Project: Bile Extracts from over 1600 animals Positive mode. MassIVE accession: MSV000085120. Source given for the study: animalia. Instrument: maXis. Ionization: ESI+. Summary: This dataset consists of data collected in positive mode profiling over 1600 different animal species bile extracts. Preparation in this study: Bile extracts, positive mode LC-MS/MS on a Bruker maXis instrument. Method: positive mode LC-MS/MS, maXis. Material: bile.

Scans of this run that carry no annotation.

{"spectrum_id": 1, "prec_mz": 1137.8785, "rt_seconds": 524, "mz_array": [226.9263, 226.9528, 336.0490, 580.2858, 580.4343, 581.2561, 581.4334, 582.4349, 583.4689, 627.5334, 751.5387, 810.5338, 810.5784, 810.6245, 811.5729, 811.6017, 812.6121, 1133.1687, 1133.2681, 1134.2832, 1135.2788, 1136.2783], "intensity_array": [3, 10, 3, 6, 100, 3, 38, 8, 3, 4, 3, 4, 10, 7, 4, 6, 3, 3, 9, 22, 34, 30]}

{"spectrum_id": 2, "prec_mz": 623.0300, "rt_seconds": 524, "mz_array": [125.9953, 158.9684, 200.9517, 216.9297, 226.9595, 289.9440, 331.9496, 341.1902, 351.9604, 393.9730, 394.9635, 413.9557, 415.9695, 455.9820, 475.9902, 477.9829, 540.0040, 540.9752, 541.0146, 557.9678, 558.0157, 623.0284], "intensity_array": [9, 23, 12, 20, 21, 12, 22, 9, 21, 23, 11, 12, 27, 33, 22, 43, 100, 11, 15, 11, 27, 78]}

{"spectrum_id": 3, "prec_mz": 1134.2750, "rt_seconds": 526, "mz_array": [158.9693, 167.0514, 200.9575, 226.9498, 239.1008, 299.0616, 355.0788, 359.0357, 373.0788, 429.9901, 430.9176, 433.0885, 580.4310, 660.7908, 751.5184, 752.5401, 753.5677, 809.6046, 810.6081, 811.5577, 811.6102, 1134.2717], "intensity_array": [8, 5, 6, 17, 6, 8, 5, 5, 5, 4, 5, 4, 8, 4, 7, 5, 6, 5, 16, 4, 12, 100]}

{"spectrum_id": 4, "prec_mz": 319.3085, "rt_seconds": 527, "mz_array": [109.0805, 120.0864, 121.0770, 122.0873, 123.0938, 137.1080, 150.1151, 184.8892, 192.8531, 203.9177, 276.2567, 291.2818, 304.2913, 319.3080], "intensity_array": [23, 4, 3, 3, 7, 5, 5, 10, 3, 4, 3, 4, 4, 100]}

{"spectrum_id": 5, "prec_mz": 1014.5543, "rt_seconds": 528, "mz_array": [146.9519, 146.9837, 158.9629, 200.9501, 226.9475, 270.9514, 336.9333, 368.8801, 404.9184, 472.8942, 627.5256, 628.5444, 751.5352, 752.5121, 753.5285, 808.5950, 810.5249, 810.6016, 811.6092, 812.5144, 812.6099, 1012.7347], "intensity_array": [10, 47, 9, 21, 30, 8, 17, 8, 9, 10, 19, 10, 25, 11, 8, 12, 22, 100, 42, 9, 11, 11]}

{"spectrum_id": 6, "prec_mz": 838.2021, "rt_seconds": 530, "mz_array": [134.9965, 146.9830, 158.9650, 170.0117, 184.0774, 200.9567, 216.9167, 226.9513, 227.9541, 245.8513, 299.0548, 300.8954, 302.0089, 359.0268, 362.8922, 362.9342, 430.8943, 472.9015, 653.5210, 836.5746, 836.6444, 838.2006], "intensity_array": [7, 8, 9, 8, 16, 12, 8, 100, 7, 7, 11, 10, 6, 7, 8, 12, 11, 8, 9, 9, 8, 35]}

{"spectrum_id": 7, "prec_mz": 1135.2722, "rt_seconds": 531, "mz_array": [146.9793, 200.9581, 226.9540, 239.0944, 336.0644, 336.9237, 341.0169, 353.9221, 354.9566, 355.0657, 362.9176, 431.0830, 524.8265, 627.5396, 751.5151, 753.5698, 810.6013, 811.5995, 1132.9789, 1133.0552, 1133.2773, 1135.2788], "intensity_array": [4, 4, 17, 10, 6, 4, 4, 4, 4, 6, 6, 5, 6, 4, 4, 4, 15, 8, 4, 9, 99, 100]}

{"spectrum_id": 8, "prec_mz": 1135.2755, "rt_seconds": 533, "mz_array": [146.9661, 200.9519, 216.9237, 226.9543, 239.0589, 299.0396, 336.0587, 356.0793, 357.0673, 362.9221, 420.8933, 582.8530, 592.8136, 751.5025, 810.6066, 811.5912, 1132.9266, 1132.9729, 1133.0159, 1133.0984, 1133.2803, 1135.2766], "intensity_array": [3, 3, 3, 14, 4, 4, 3, 4, 3, 4, 3, 3, 3, 5, 9, 4, 3, 4, 4, 4, 83, 100]}

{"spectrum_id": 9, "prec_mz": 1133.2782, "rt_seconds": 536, "mz_array": [158.9205, 200.9606, 216.9210, 225.0357, 226.9520, 228.9351, 239.1039, 241.0934, 299.0574, 355.0699, 356.0672, 357.0662, 359.0364, 429.0912, 430.0937, 430.9219, 431.0875, 524.8209, 530.8705, 627.5074, 810.5925, 1133.2832], "intensity_array": [6, 7, 7, 6, 28, 5, 14, 7, 15, 14, 8, 9, 13, 7, 7, 7, 6, 9, 6, 5, 27, 100]}

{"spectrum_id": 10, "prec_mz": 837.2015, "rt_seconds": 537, "mz_array": [146.9703, 146.9848, 158.9703, 200.9541, 226.9532, 227.9559, 239.0965, 294.9264, 299.0649, 301.0652, 357.0699, 358.0642, 362.8964, 362.9306, 378.9161, 430.9120, 653.5480, 655.6088, 766.5662, 768.5989, 778.6236, 837.2018], "intensity_array": [6, 10, 13, 16, 100, 8, 8, 10, 7, 8, 6, 6, 11, 17, 9, 10, 6, 6, 7, 7, 7, 27]}

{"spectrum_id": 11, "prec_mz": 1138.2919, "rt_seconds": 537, "mz_array": [146.9783, 158.9383, 200.9496, 216.9227, 226.9541, 228.9600, 336.0574, 362.9361, 430.9076, 751.5242, 752.5195, 810.5031, 810.6013, 811.6126, 1133.2994, 1134.2906, 1135.0636, 1135.2781, 1136.0220, 1136.0734, 1136.2849, 1138.2898], "intensity_array": [7, 5, 6, 7, 17, 5, 7, 4, 5, 5, 4, 7, 22, 17, 14, 54, 6, 100, 4, 4, 74, 22]}

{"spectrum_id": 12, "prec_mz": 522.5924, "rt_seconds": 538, "mz_array": [134.9929, 158.9666, 175.0345, 184.8953, 200.9534, 522.5905], "intensity_array": [6, 9, 4, 11, 7, 100]}

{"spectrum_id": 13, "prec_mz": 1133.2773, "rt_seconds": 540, "mz_array": [167.0526, 200.9577, 226.9529, 239.0708, 239.0993, 240.0933, 241.0918, 294.9379, 299.0605, 336.9281, 356.0728, 357.0530, 358.0800, 362.9286, 420.8787, 429.0608, 429.0921, 430.0802, 540.8940, 810.5920, 811.5956, 1133.2806], "intensity_array": [4, 4, 21, 6, 13, 4, 5, 4, 13, 4, 7, 4, 5, 5, 5, 7, 9, 6, 5, 13, 10, 100]}

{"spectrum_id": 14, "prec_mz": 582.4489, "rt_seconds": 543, "mz_array": [176.0617, 200.9521, 226.9577, 243.9338, 244.9843, 252.8834, 276.1810, 277.1969, 298.1277, 298.1740, 302.8589, 310.8283, 323.9224, 431.9856, 468.2325, 580.4279, 582.4473], "intensity_array": [4, 8, 4, 9, 4, 5, 11, 5, 4, 23, 3, 3, 3, 4, 4, 4, 100]}

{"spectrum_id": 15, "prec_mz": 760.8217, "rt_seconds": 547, "mz_array": [125.0020, 158.9622, 184.0743, 185.0750, 200.9570, 216.9258, 218.9158, 226.9496, 285.9439, 294.9407, 336.9257, 341.2077, 349.2087, 352.8919, 353.8991, 362.9212, 439.9028, 478.8574], "intensity_array": [4, 6, 100, 6, 8, 20, 3, 37, 2, 2, 3, 2, 14, 9, 3, 2, 2, 3]}

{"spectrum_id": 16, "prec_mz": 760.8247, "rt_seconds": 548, "mz_array": [134.9948, 158.9656, 162.0263, 184.0724, 186.0633, 200.9515, 216.9198, 218.9197, 226.9039, 226.9527, 284.9041, 286.9635, 323.1946, 336.8907, 336.9190, 349.2192, 350.2124, 352.8922, 354.8876, 362.9236, 422.8714, 691.6302], "intensity_array": [4, 11, 3, 100, 3, 16, 25, 9, 3, 34, 3, 5, 7, 3, 4, 3, 3, 10, 3, 4, 5, 3]}

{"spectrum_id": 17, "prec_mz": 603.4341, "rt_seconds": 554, "mz_array": [107.0179, 135.0016, 200.9390, 226.9442, 319.1908, 323.1921, 324.1946, 325.2105, 326.1649, 326.2132, 327.2147, 336.9343, 343.2182, 601.3466, 601.4843, 601.5220], "intensity_array": [3, 5, 4, 5, 3, 78, 15, 100, 6, 20, 5, 3, 5, 3, 5, 5]}

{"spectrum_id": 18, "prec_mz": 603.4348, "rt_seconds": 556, "mz_array": [135.0052, 190.9145, 200.9183, 200.9587, 216.9248, 226.9513, 323.1245, 323.1958, 324.1943, 325.1064, 325.2084, 326.2071, 343.2289, 601.5179, 603.4363], "intensity_array": [8, 3, 3, 8, 3, 6, 6, 74, 10, 4, 100, 14, 4, 6, 3]}

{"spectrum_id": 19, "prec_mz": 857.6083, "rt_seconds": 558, "mz_array": [158.9593, 174.9495, 200.9561, 216.9231, 226.9528, 243.9389, 244.9778, 270.9845, 310.9367, 325.2003, 352.8932, 394.8782, 395.2079, 430.9023, 582.8984, 751.4983, 855.0216, 855.2058, 855.9086, 856.0142, 856.0787, 857.6149], "intensity_array": [6, 4, 11, 16, 34, 3, 5, 3, 3, 5, 5, 3, 3, 5, 3, 3, 5, 77, 4, 3, 9, 100]}

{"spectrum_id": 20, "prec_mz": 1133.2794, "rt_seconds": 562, "mz_array": [158.9635, 200.9516, 221.0931, 226.9189, 226.9529, 239.0891, 240.0999, 241.1042, 299.0508, 336.9331, 355.0667, 356.0635, 357.0739, 358.9463, 359.0302, 373.0766, 429.0900, 430.0891, 431.0844, 560.4822, 561.5008, 1133.2809], "intensity_array": [5, 7, 5, 6, 23, 29, 6, 5, 8, 7, 24, 13, 7, 5, 6, 6, 24, 11, 6, 9, 10, 100]}

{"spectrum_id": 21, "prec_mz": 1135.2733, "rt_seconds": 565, "mz_array": [158.9589, 200.9446, 216.9237, 226.9482, 239.1002, 299.0713, 300.0656, 336.9283, 355.0737, 357.0624, 394.8932, 419.0038, 420.8750, 430.0847, 430.9164, 560.5139, 666.8136, 754.5240, 810.5927, 811.5999, 1133.2761, 1135.2777], "intensity_array": [5, 5, 4, 11, 9, 5, 6, 4, 5, 7, 4, 3, 5, 3, 5, 4, 5, 4, 5, 5, 100, 97]}

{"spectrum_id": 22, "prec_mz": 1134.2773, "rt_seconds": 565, "mz_array": [167.0634, 200.9449, 226.0411, 226.9515, 239.0995, 240.0963, 270.9804, 301.0562, 325.2135, 355.0725, 356.0580, 359.0281, 361.0223, 362.9232, 420.8808, 429.0482, 429.0940, 430.0867, 431.0855, 810.5952, 811.6083, 1134.2765], "intensity_array": [5, 4, 5, 26, 8, 4, 4, 4, 4, 7, 5, 8, 5, 4, 4, 5, 5, 7, 4, 6, 8, 100]}

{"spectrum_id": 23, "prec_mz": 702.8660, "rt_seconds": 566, "mz_array": [95.0800, 136.0011, 158.9663, 184.0675, 200.9566, 226.9542, 241.0677, 244.9773, 264.2662, 294.8575, 294.9452, 323.1868, 362.9246, 569.3387, 569.3861, 699.5026], "intensity_array": [3, 3, 26, 5, 7, 100, 3, 5, 4, 3, 4, 3, 12, 3, 4, 3]}

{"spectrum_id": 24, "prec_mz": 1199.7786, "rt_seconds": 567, "mz_array": [158.9370, 158.9695, 226.9504, 362.9322, 420.8750, 488.8954, 566.8953, 592.8351, 624.8885, 753.6321, 810.6337, 1067.7761, 1196.7181, 1197.5796, 1197.7513, 1198.0120, 1199.7803], "intensity_array": [2, 2, 9, 2, 2, 2, 3, 2, 2, 2, 2, 2, 2, 2, 17, 2, 100]}

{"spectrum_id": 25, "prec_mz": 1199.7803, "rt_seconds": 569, "mz_array": [786.3167, 1133.2756, 1197.7753, 1198.1748, 1199.7782], "intensity_array": [1, 3, 3, 1, 100]}

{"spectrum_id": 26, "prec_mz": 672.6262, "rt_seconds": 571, "mz_array": [158.9690, 200.9550, 216.9181, 218.9182, 226.9438, 262.9432, 265.9130, 270.9631, 301.2083, 323.1174, 323.1925, 324.2021, 325.2114, 326.2088, 327.1723, 327.2237, 328.2180, 329.2411, 336.9183, 604.5331, 605.4797, 672.6229], "intensity_array": [8, 28, 6, 6, 9, 6, 6, 5, 7, 8, 88, 19, 89, 19, 10, 75, 16, 5, 7, 8, 6, 100]}

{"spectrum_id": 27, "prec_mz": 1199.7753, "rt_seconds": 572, "mz_array": [158.9604, 216.9164, 226.9545, 270.9746, 323.2044, 352.8991, 362.9343, 420.8633, 430.9088, 459.1737, 590.8125, 654.8845, 672.5870, 692.8231, 792.8262, 804.9756, 810.5234, 810.6236, 811.5881, 1197.6716, 1197.7683, 1199.7756], "intensity_array": [6, 5, 34, 10, 6, 7, 10, 6, 5, 8, 5, 6, 6, 5, 5, 5, 6, 6, 7, 6, 11, 100]}

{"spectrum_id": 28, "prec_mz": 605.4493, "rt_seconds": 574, "mz_array": [133.9797, 158.9687, 196.8522, 200.9520, 203.0220, 213.0920, 226.9547, 270.8733, 323.1071, 323.1954, 324.1957, 325.2122, 326.2166, 327.1295, 327.1548, 327.2249, 328.1316, 328.2330, 329.2269, 336.9244, 605.4473], "intensity_array": [2, 12, 2, 31, 2, 2, 5, 3, 2, 100, 29, 37, 4, 3, 5, 82, 3, 22, 5, 3, 2]}

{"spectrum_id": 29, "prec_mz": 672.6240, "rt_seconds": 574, "mz_array": [148.0401, 164.9330, 200.9502, 218.8890, 226.9551, 323.0964, 323.1944, 324.1959, 325.2085, 326.2132, 327.1762, 327.2247, 328.2267, 351.2228, 364.1611, 604.5412, 627.4023, 669.5095, 670.5052, 672.6227], "intensity_array": [2, 2, 11, 2, 6, 3, 89, 15, 27, 4, 7, 100, 16, 2, 2, 4, 3, 4, 3, 74]}

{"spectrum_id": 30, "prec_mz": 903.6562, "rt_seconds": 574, "mz_array": [158.9614, 200.9232, 200.9454, 216.9232, 226.9495, 244.9838, 294.9323, 309.2696, 323.1950, 327.1988, 327.2271, 348.1973, 352.8978, 362.9326, 370.9164, 408.8759, 415.1978, 430.9137, 903.6610], "intensity_array": [4, 4, 6, 8, 37, 4, 5, 3, 4, 3, 5, 4, 3, 12, 3, 3, 4, 16, 100]}

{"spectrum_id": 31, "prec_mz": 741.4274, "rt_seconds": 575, "mz_array": [200.9497, 216.9255, 226.9517, 323.1220, 323.1938, 324.1948, 325.2095, 326.2113, 327.2282, 328.2319, 336.8899, 336.9252, 395.2206, 463.1981, 604.5294, 672.5221, 672.6263, 673.5649, 673.6238, 674.6429, 695.4069, 739.5495], "intensity_array": [19, 8, 11, 6, 100, 25, 30, 7, 89, 21, 3, 9, 5, 4, 5, 8, 54, 11, 24, 7, 4, 5]}

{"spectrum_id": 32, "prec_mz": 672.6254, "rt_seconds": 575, "mz_array": [129.9858, 200.9566, 216.9209, 222.9931, 226.9496, 323.1922, 324.2008, 325.2122, 326.2052, 327.1567, 327.2273, 328.2356, 329.2333, 336.9100, 336.9334, 395.2198, 464.9339, 539.4026, 627.3967, 628.4249, 670.5074, 672.6235], "intensity_array": [2, 9, 6, 2, 5, 53, 5, 21, 4, 3, 55, 11, 3, 2, 2, 3, 2, 2, 2, 2, 3, 100]}

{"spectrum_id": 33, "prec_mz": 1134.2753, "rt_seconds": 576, "mz_array": [167.0524, 200.9505, 218.9227, 225.0367, 226.9508, 239.0930, 240.1011, 294.9311, 299.0553, 327.2150, 355.0703, 356.0740, 359.0287, 361.0223, 420.8679, 429.0968, 430.0769, 430.1047, 431.0723, 488.8735, 672.6313, 1134.2681], "intensity_array": [5, 5, 6, 5, 25, 20, 10, 6, 11, 7, 14, 6, 7, 5, 6, 6, 7, 8, 9, 7, 6, 100]}

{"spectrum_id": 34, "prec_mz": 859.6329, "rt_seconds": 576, "mz_array": [158.9495, 190.9345, 200.9496, 216.9214, 226.9514, 227.9569, 243.9499, 270.9851, 322.9656, 323.2004, 324.2035, 327.2443, 336.9318, 352.8970, 362.9255, 391.2057, 404.9267, 429.0942, 430.9039, 440.0392, 488.8624, 859.6271], "intensity_array": [5, 2, 4, 6, 23, 3, 2, 3, 2, 6, 3, 4, 4, 4, 6, 4, 3, 2, 3, 2, 3, 100]}

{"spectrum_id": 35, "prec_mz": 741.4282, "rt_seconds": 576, "mz_array": [158.9623, 200.9521, 216.9288, 226.9556, 270.9757, 323.1413, 323.1912, 324.1942, 325.2057, 326.1990, 327.1595, 327.2267, 328.2234, 329.2439, 336.8884, 336.9289, 378.9129, 604.5162, 672.6270, 673.6246, 674.6356, 739.5449], "intensity_array": [5, 32, 8, 12, 6, 12, 100, 23, 24, 6, 11, 79, 12, 5, 5, 21, 5, 5, 88, 48, 10, 7]}

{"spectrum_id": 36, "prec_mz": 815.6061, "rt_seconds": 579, "mz_array": [135.0046, 146.9828, 158.9667, 184.0613, 200.9140, 200.9539, 216.9251, 226.9519, 232.9029, 270.9270, 270.9814, 272.0341, 336.9303, 342.8658, 406.9258, 420.8841, 606.5546, 628.5480, 629.5162, 811.5956, 813.5519, 815.6053], "intensity_array": [6, 10, 4, 6, 3, 30, 13, 16, 3, 3, 12, 3, 8, 6, 4, 5, 4, 5, 3, 3, 3, 100]}

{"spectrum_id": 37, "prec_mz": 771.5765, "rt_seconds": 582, "mz_array": [158.9669, 200.9511, 218.9238, 226.9513, 227.9107, 227.9571, 294.8799, 294.9388, 323.2070, 362.8808, 362.9261, 366.8728, 425.1110, 430.9083, 448.0471, 601.5316, 771.5782], "intensity_array": [18, 7, 2, 62, 2, 7, 3, 9, 3, 4, 16, 2, 2, 5, 2, 2, 100]}

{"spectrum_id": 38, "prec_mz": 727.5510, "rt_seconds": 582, "mz_array": [158.9401, 158.9657, 162.0534, 216.9263, 218.9256, 226.9473, 270.9401, 281.0160, 362.9189, 377.2066, 666.4705, 672.6276, 685.3041, 685.4327, 686.4500, 727.5523], "intensity_array": [3, 10, 3, 6, 4, 19, 3, 2, 3, 2, 3, 6, 2, 15, 4, 100]}

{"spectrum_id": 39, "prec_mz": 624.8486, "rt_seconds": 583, "mz_array": [158.9667, 200.9535, 216.9246, 218.9207, 226.9511, 245.9372, 286.0470, 289.9445, 311.2768, 311.3001, 340.3179, 340.3559, 352.9058, 455.9817, 476.0070, 477.9622, 478.9802, 540.0007, 621.9170, 622.0322, 622.9102, 623.0316], "intensity_array": [16, 7, 23, 5, 26, 4, 3, 3, 3, 4, 4, 8, 6, 5, 4, 5, 3, 10, 8, 100, 3, 26]}

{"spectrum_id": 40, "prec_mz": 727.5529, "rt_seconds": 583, "mz_array": [134.9935, 158.9553, 200.9257, 200.9583, 216.9211, 218.9173, 226.9518, 232.9141, 270.9801, 294.9338, 327.2314, 336.9311, 394.8789, 420.8875, 666.4905, 672.6508, 685.3907, 685.4454, 686.3719, 686.4220, 687.4142, 727.5490], "intensity_array": [2, 4, 2, 4, 5, 2, 15, 2, 2, 3, 3, 2, 2, 2, 2, 2, 6, 9, 3, 2, 2, 100]}

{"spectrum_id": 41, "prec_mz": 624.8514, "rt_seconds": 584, "mz_array": [158.9664, 162.0466, 200.9542, 216.9249, 218.0743, 218.9227, 226.8734, 226.9166, 226.9502, 311.2896, 333.9483, 340.3557, 352.8847, 413.9795, 422.9883, 475.9792, 477.9716, 539.9964, 558.0144, 621.8975, 622.0262, 623.0330], "intensity_array": [23, 6, 13, 32, 4, 8, 4, 5, 33, 9, 4, 12, 4, 6, 3, 5, 5, 15, 6, 5, 100, 17]}

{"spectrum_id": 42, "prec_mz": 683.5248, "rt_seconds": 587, "mz_array": [135.0076, 140.0566, 156.9774, 158.9663, 176.9656, 190.9224, 200.9569, 206.8916, 216.9232, 218.9245, 226.9523, 243.9320, 265.9720, 282.1534, 284.9265, 343.2187, 344.8818, 557.3414, 557.3903, 683.5220], "intensity_array": [3, 3, 3, 13, 3, 3, 4, 4, 13, 5, 19, 3, 3, 3, 3, 3, 4, 3, 4, 100]}

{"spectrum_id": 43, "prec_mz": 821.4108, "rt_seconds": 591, "mz_array": [146.9763, 153.1409, 158.1889, 158.9666, 216.9282, 226.9518, 243.9511, 685.4347, 686.3497, 686.4357, 687.4240, 688.4504, 726.4387], "intensity_array": [3, 3, 2, 5, 3, 11, 3, 100, 4, 48, 6, 4, 2]}

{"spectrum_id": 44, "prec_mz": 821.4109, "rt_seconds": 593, "mz_array": [158.9684, 160.1413, 174.9546, 175.9259, 208.8986, 216.9212, 218.9203, 226.9539, 342.8293, 346.8524, 354.8906, 362.9155, 379.9295, 412.8405, 420.8148, 420.8629, 685.3389, 685.4312, 686.3447, 686.4348, 687.3599, 687.4534], "intensity_array": [8, 5, 6, 5, 4, 17, 5, 20, 7, 5, 6, 6, 6, 5, 5, 5, 9, 100, 8, 43, 5, 12]}

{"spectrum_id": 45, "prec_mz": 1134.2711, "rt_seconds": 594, "mz_array": [167.0570, 200.9195, 226.9523, 227.9559, 239.0965, 270.9754, 299.0587, 325.2211, 336.0576, 336.9245, 352.8996, 356.0564, 357.0609, 362.8656, 362.9173, 420.8861, 429.0845, 430.0730, 430.9142, 431.0626, 566.8809, 1134.2743], "intensity_array": [12, 6, 52, 7, 9, 8, 10, 6, 7, 10, 6, 9, 7, 6, 15, 8, 6, 9, 10, 6, 14, 100]}

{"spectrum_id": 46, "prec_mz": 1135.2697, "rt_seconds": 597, "mz_array": [158.9702, 168.0547, 200.9528, 225.0443, 226.9455, 227.0258, 299.0236, 336.0598, 336.9314, 352.8752, 355.0688, 356.0681, 357.0732, 362.9192, 370.9310, 430.8919, 430.9198, 431.0698, 810.5860, 1133.1118, 1133.2817, 1135.2710], "intensity_array": [4, 6, 7, 6, 28, 6, 5, 7, 5, 4, 9, 6, 5, 9, 4, 5, 6, 4, 6, 6, 92, 100]}

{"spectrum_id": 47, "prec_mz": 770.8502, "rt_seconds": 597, "mz_array": [110.0692, 158.9622, 176.0443, 184.0672, 200.9525, 218.9246, 226.8704, 226.9507, 227.9270, 243.9403, 294.9378, 325.1944, 362.9233, 364.8888, 430.9134], "intensity_array": [3, 17, 3, 2, 4, 3, 3, 100, 2, 3, 6, 3, 16, 2, 6]}

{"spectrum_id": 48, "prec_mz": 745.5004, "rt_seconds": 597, "mz_array": [132.9944, 135.0042, 158.9564, 200.8934, 200.9518, 216.9071, 226.9555, 270.9739, 294.9295, 325.2077, 326.2079, 327.1526, 327.2220, 328.2300, 336.9304, 362.9054, 404.8649, 404.9142, 406.9549, 430.9178, 472.8914, 685.4102], "intensity_array": [6, 14, 5, 7, 100, 9, 20, 17, 6, 52, 26, 7, 35, 12, 33, 6, 9, 8, 6, 6, 7, 6]}

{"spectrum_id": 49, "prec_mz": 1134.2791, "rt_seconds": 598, "mz_array": [158.9630, 167.0536, 226.9528, 239.1003, 240.0993, 270.9724, 299.0626, 301.0633, 336.0589, 355.0438, 355.0769, 356.0784, 357.0645, 361.0276, 362.9257, 420.8897, 429.0865, 430.0851, 430.9206, 498.8995, 556.8489, 1134.2726], "intensity_array": [7, 7, 32, 10, 6, 6, 7, 5, 6, 8, 10, 9, 13, 6, 8, 6, 13, 10, 9, 6, 6, 100]}

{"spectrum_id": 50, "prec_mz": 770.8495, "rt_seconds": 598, "mz_array": [109.0821, 135.0015, 158.9291, 158.9663, 200.9225, 200.9551, 213.0160, 216.9310, 226.8800, 226.9514, 227.9551, 244.9477, 271.0005, 294.9292, 325.2135, 327.2286, 351.2205, 362.9218, 430.8952, 437.1914, 566.9052, 703.6310], "intensity_array": [2, 3, 4, 15, 2, 5, 3, 3, 3, 100, 7, 4, 2, 6, 3, 4, 3, 11, 8, 2, 2, 2]}

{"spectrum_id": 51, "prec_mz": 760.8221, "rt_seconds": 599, "mz_array": [101.0716, 158.9655, 165.0587, 184.0758, 185.0637, 200.9526, 216.9216, 218.9144, 226.9535, 269.9992, 270.9702, 284.9124, 294.9307, 336.9309, 352.8447, 352.8909, 362.9270, 420.8713, 430.9045, 442.8926], "intensity_array": [5, 34, 4, 44, 5, 16, 52, 12, 100, 4, 5, 4, 7, 8, 4, 23, 4, 4, 4, 4]}

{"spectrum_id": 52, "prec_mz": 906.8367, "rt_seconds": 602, "mz_array": [158.9634, 200.9518, 219.9048, 226.9536, 227.9594, 243.9352, 294.9133, 294.9427, 297.9915, 311.0142, 325.2142, 352.8990, 362.8777, 362.9298, 363.9188, 430.8338, 430.9113, 498.9060, 500.9564, 540.9161, 566.8933, 634.8781], "intensity_array": [18, 8, 3, 100, 5, 5, 8, 18, 3, 3, 4, 4, 7, 34, 3, 5, 26, 9, 3, 3, 8, 3]}

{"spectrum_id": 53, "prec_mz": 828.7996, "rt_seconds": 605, "mz_array": [135.0056, 158.9654, 162.0541, 162.1131, 200.9524, 216.9255, 218.9239, 226.9036, 226.9517, 227.9581, 284.9218, 294.9383, 326.9044, 350.9374, 352.8961, 354.8928, 362.9169, 406.9481, 420.8881, 430.8521, 430.9146, 576.3892], "intensity_array": [11, 8, 11, 5, 24, 23, 17, 10, 100, 8, 6, 8, 5, 6, 16, 7, 11, 6, 6, 6, 6, 10]}

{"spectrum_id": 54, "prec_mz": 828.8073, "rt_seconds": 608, "mz_array": [135.0066, 184.0765, 200.9547, 216.9235, 218.9198, 226.9469, 270.9765, 284.9079, 284.9914, 294.9162, 336.9048, 336.9406, 349.3559, 352.8958, 354.8880, 362.9238, 420.8812, 421.8963, 422.8832, 430.9162, 556.8654, 824.6425], "intensity_array": [6, 7, 9, 54, 19, 100, 18, 10, 5, 7, 5, 9, 6, 25, 10, 14, 14, 6, 10, 10, 9, 6]}

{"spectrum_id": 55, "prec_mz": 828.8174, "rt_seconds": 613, "mz_array": [135.0149, 158.9642, 200.9538, 216.9253, 218.8877, 218.9217, 226.9539, 284.9130, 286.0490, 294.9333, 352.8966, 354.8974, 362.9276, 363.9317, 376.9550, 420.8350, 420.8685, 420.8992, 422.8792, 425.1308, 430.8821, 490.9232], "intensity_array": [7, 27, 13, 59, 7, 16, 100, 7, 5, 13, 31, 13, 14, 9, 6, 6, 7, 9, 8, 7, 6, 6]}

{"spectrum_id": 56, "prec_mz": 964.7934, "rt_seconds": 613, "mz_array": [146.9838, 158.9672, 200.9527, 216.9233, 226.9534, 270.9776, 294.9418, 336.9238, 338.9625, 352.8890, 354.8895, 362.9326, 379.8973, 404.9177, 420.8936, 422.8848, 430.9176, 453.1397, 488.8699, 556.8556, 624.8362, 745.8802], "intensity_array": [8, 9, 6, 27, 100, 16, 12, 8, 7, 13, 11, 6, 7, 9, 19, 16, 28, 5, 12, 5, 7, 6]}

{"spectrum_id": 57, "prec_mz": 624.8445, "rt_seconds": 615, "mz_array": [135.0025, 158.9330, 158.9661, 200.9517, 216.9227, 218.9213, 226.9533, 248.9738, 291.9326, 311.2990, 331.9563, 340.3608, 352.8932, 393.9630, 413.9794, 477.9935, 540.0022, 557.9833, 621.8697, 621.9232, 622.0255, 623.0214], "intensity_array": [5, 5, 29, 18, 33, 10, 54, 6, 6, 4, 6, 5, 10, 11, 6, 8, 22, 5, 7, 7, 100, 24]}

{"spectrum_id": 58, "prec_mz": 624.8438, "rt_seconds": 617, "mz_array": [135.0195, 158.9667, 167.0563, 200.9536, 216.9214, 218.9195, 226.9518, 287.9383, 311.2926, 343.2565, 373.9542, 413.9952, 455.9805, 475.9796, 477.9710, 540.0110, 540.9905, 621.8618, 621.9116, 622.0240, 622.9075, 623.0317], "intensity_array": [5, 24, 4, 15, 24, 15, 49, 4, 6, 4, 5, 4, 4, 5, 7, 10, 4, 4, 7, 100, 4, 19]}

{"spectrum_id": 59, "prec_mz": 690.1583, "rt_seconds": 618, "mz_array": [135.0064, 158.9657, 167.0608, 200.9169, 200.9479, 216.8626, 216.9252, 226.9510, 352.9019, 357.0643, 358.0637, 359.0176, 360.0281, 361.0121, 362.9275, 363.0300, 421.0022, 431.0834, 477.9976, 686.4420, 688.4332, 690.1600], "intensity_array": [18, 25, 11, 9, 16, 10, 64, 100, 19, 13, 10, 10, 13, 12, 12, 11, 10, 13, 10, 11, 9, 94]}

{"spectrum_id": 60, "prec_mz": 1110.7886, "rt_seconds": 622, "mz_array": [158.9706, 159.9715, 167.0647, 200.9480, 216.9184, 226.9533, 227.9574, 294.9341, 336.9298, 355.0770, 362.8849, 362.9281, 363.9131, 430.9172, 498.8953, 540.8597, 566.8676, 566.8964, 634.8737, 702.8681, 770.8415, 822.6551], "intensity_array": [8, 6, 6, 7, 7, 100, 6, 13, 8, 7, 12, 43, 9, 46, 31, 7, 10, 13, 18, 9, 13, 6]}

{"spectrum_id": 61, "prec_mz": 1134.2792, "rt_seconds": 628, "mz_array": [158.9692, 226.9509, 227.9601, 239.1006, 294.9527, 299.0668, 301.0521, 336.0655, 355.0665, 356.0665, 359.0082, 362.8677, 362.9311, 418.9881, 429.0760, 430.0788, 430.9169, 431.0822, 474.9747, 498.9005, 678.5959, 1134.2850], "intensity_array": [7, 41, 7, 12, 13, 7, 10, 12, 21, 10, 10, 7, 11, 7, 8, 11, 27, 9, 8, 10, 7, 100]}

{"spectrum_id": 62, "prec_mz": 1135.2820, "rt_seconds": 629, "mz_array": [158.9553, 200.9588, 216.9189, 226.9509, 232.9103, 239.0910, 270.9368, 336.0711, 352.9038, 355.0677, 362.9318, 373.0630, 375.0838, 404.9165, 430.9095, 498.8832, 556.8549, 595.8820, 1133.0006, 1133.1278, 1133.2856, 1135.2836], "intensity_array": [4, 6, 6, 27, 4, 16, 5, 7, 7, 7, 9, 5, 5, 5, 6, 8, 7, 5, 5, 8, 80, 100]}

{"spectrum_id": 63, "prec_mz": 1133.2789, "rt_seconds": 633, "mz_array": [158.9717, 200.9507, 216.9269, 225.0285, 226.9527, 239.1029, 270.9854, 299.0563, 300.0611, 355.0711, 356.0709, 357.0830, 362.8457, 362.9186, 418.9929, 420.8819, 430.0847, 430.9042, 505.0930, 634.8596, 811.5927, 1133.2815], "intensity_array": [7, 6, 9, 7, 66, 16, 13, 6, 7, 18, 7, 5, 7, 7, 6, 7, 8, 14, 6, 6, 6, 100]}
